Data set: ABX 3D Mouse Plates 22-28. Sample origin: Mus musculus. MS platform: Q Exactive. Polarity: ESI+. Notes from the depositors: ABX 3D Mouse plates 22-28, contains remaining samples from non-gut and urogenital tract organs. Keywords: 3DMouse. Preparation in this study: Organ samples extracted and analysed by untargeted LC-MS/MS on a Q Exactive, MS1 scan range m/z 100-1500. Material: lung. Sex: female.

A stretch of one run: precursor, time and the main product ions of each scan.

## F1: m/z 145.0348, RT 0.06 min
# Ion m/z,I
84.960,131
97.007,59
121.966,161
122.019,999

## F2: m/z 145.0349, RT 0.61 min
# Ion m/z,I
84.960,103
97.007,71
121.966,103
122.019,999

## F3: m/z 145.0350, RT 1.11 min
# Ion m/z,I
84.960,121
97.008,65
121.966,98
122.019,999

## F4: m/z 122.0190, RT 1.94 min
# Ion m/z,I
60.987,26
72.937,51
78.997,46
80.945,50
90.947,9
97.008,201
99.003,39
104.008,34
116.966,90
120.023,17
122.019,999

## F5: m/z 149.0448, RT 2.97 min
# Ion m/z,I
61.909,106
73.047,115
75.026,113
84.045,149
89.940,704
91.058,133
99.003,184
107.906,111
107.950,681
116.966,232
121.028,217
122.019,613
125.961,478
130.029,124
130.966,843
149.044,999

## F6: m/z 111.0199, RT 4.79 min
# Ion m/z,I
69.934,73
70.942,387
70.958,123
87.004,353
88.004,999
88.952,126
89.002,287
97.009,471
98.007,103

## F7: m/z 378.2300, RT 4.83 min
# Ion m/z,I
66.842,36
67.505,34
72.550,38
96.393,42
102.562,39
104.689,37
141.512,36
184.229,38
378.232,999

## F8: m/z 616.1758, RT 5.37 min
# Ion m/z,I
498.150,181
557.163,565
558.165,87
616.176,999

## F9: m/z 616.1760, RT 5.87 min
# Ion m/z,I
81.967,52
86.895,53
159.038,57
354.204,65
415.230,62
498.149,112
557.161,362
562.618,69
616.176,999

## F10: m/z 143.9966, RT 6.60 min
# Ion m/z,I
61.928,60
62.929,160
79.018,172
84.960,654
88.023,61
102.970,114
103.955,150
116.972,230
118.967,75
120.023,81
120.965,438
121.966,999
122.019,603

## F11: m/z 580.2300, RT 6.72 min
# Ion m/z,I
143.070,131
181.929,73
183.946,49
184.073,54
217.107,280
226.940,136
227.935,999
239.936,47
245.947,46
256.937,134
266.285,43
280.299,110
283.961,991
313.973,50
364.261,46

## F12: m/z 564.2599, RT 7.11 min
# Ion m/z,I
136.931,138
154.942,369
172.952,366
188.077,73
188.922,62
199.083,61
210.968,358
228.979,273
239.285,73
263.185,73
341.124,66
358.859,74
459.214,106
477.228,999
534.251,313

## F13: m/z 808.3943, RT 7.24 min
# Ion m/z,I
86.096,221
146.982,175
184.073,999

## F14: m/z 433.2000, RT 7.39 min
# Ion m/z,I
55.935,54
70.958,66
72.937,198
81.070,51
90.947,68
95.085,41
113.000,499
164.999,42
169.026,999
178.978,74
357.153,64
359.167,838
360.171,68
415.195,52

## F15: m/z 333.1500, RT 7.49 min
# Ion m/z,I
55.935,85
71.086,112
72.937,64
91.054,77
99.080,84
106.075,55
241.050,57
311.152,57
331.135,100
333.151,999

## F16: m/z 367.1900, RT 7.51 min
# Ion m/z,I
54.922,45
60.989,49
90.976,58
98.945,57
99.011,60
115.964,58
116.972,363
116.984,147
131.000,116
140.000,80
142.165,65
145.016,127
151.162,60
158.995,405
162.989,61
167.037,76
170.995,252
173.011,496
174.989,566
177.005,407
181.051,94
185.011,129
187.026,144
189.006,643
203.021,114
274.088,68
285.134,117
303.146,999
321.157,539

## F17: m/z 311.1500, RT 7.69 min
# Ion m/z,I
97.101,41
131.000,239
140.984,135
143.000,204
145.016,55
153.021,51
157.015,164
167.037,128
170.995,235
171.031,53
174.990,512
181.052,128
185.010,372
189.005,999
195.068,122
199.026,225
203.021,315
209.083,46
213.042,55
217.037,48
293.226,51
309.136,129

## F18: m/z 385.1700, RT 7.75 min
# Ion m/z,I
131.000,146
140.984,441
143.000,219
153.992,59
155.000,123
157.016,138
167.000,164
169.015,133
170.994,243
174.990,452
177.021,92
185.010,165
186.990,61
189.005,956
191.000,147
191.036,124
195.031,97
197.010,142
199.026,108
201.005,146
203.021,132
203.036,93
205.013,86
207.031,100
209.010,175
211.026,200
215.021,206
221.010,62
223.027,135
225.042,60
229.052,124
237.041,163
249.042,92
251.057,100
271.098,104
385.167,999

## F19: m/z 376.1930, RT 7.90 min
# Ion m/z,I
331.135,54
333.150,177
334.170,98
335.166,999
336.170,99

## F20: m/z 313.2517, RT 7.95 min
# Ion m/z,I
57.034,113
57.070,857
60.081,101
67.054,114
69.070,133
71.086,482
81.070,244
83.086,195
85.101,234
95.086,477
109.101,191
117.070,137
123.117,126
126.169,108
131.086,246
136.179,129
159.116,218
173.132,227
185.132,149
187.149,144
215.179,431
218.867,173
229.194,163
275.227,123
295.242,761
313.250,999

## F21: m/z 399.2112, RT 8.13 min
# Ion m/z,I
55.055,49
57.070,599
63.958,59
64.994,51
102.037,60
174.019,59
199.073,130
399.211,999

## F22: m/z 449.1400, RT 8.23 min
# Ion m/z,I
57.070,53
89.060,41
90.977,999
98.984,191
155.010,565
183.042,639
395.251,46

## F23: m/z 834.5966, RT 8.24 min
# Ion m/z,I
66.909,56
86.097,344
146.982,355
184.073,999
220.983,67
249.781,81
413.367,81
535.654,85

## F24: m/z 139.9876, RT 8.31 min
# Ion m/z,I
57.935,155
74.097,113
98.961,100
116.972,999
139.988,48

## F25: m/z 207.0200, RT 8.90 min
# Ion m/z,I
115.964,999
116.972,52
133.974,222
165.113,58
165.990,61
184.001,115

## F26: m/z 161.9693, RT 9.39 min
# Ion m/z,I
111.968,999

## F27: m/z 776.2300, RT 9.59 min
# Ion m/z,I
73.047,610
91.057,999
149.045,192
167.055,305
223.064,403
225.043,320
239.094,58
281.050,161
285.009,629
297.081,77
299.061,824
304.037,40
341.021,57
344.975,45
351.753,46
355.069,987
356.071,66
359.029,510
360.030,57
371.101,226
429.089,144
509.504,42

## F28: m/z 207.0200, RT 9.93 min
# Ion m/z,I
115.964,999
133.974,230
156.990,45
165.990,83
184.001,121

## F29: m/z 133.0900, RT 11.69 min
# Ion m/z,I
62.929,63
64.927,879
89.002,298
89.060,999
104.875,49
105.954,137
118.967,109
123.964,921
124.007,54

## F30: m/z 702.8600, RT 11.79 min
# Ion m/z,I
90.976,468
158.964,559
226.951,999
362.926,116

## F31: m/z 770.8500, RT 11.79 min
# Ion m/z,I
90.976,451
158.964,549
226.951,999
362.924,143

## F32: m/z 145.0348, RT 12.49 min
# Ion m/z,I
55.935,54
62.929,140
72.937,45
84.960,128
90.947,52
97.008,68
103.955,95
118.967,89
121.966,802
122.019,999
126.955,73
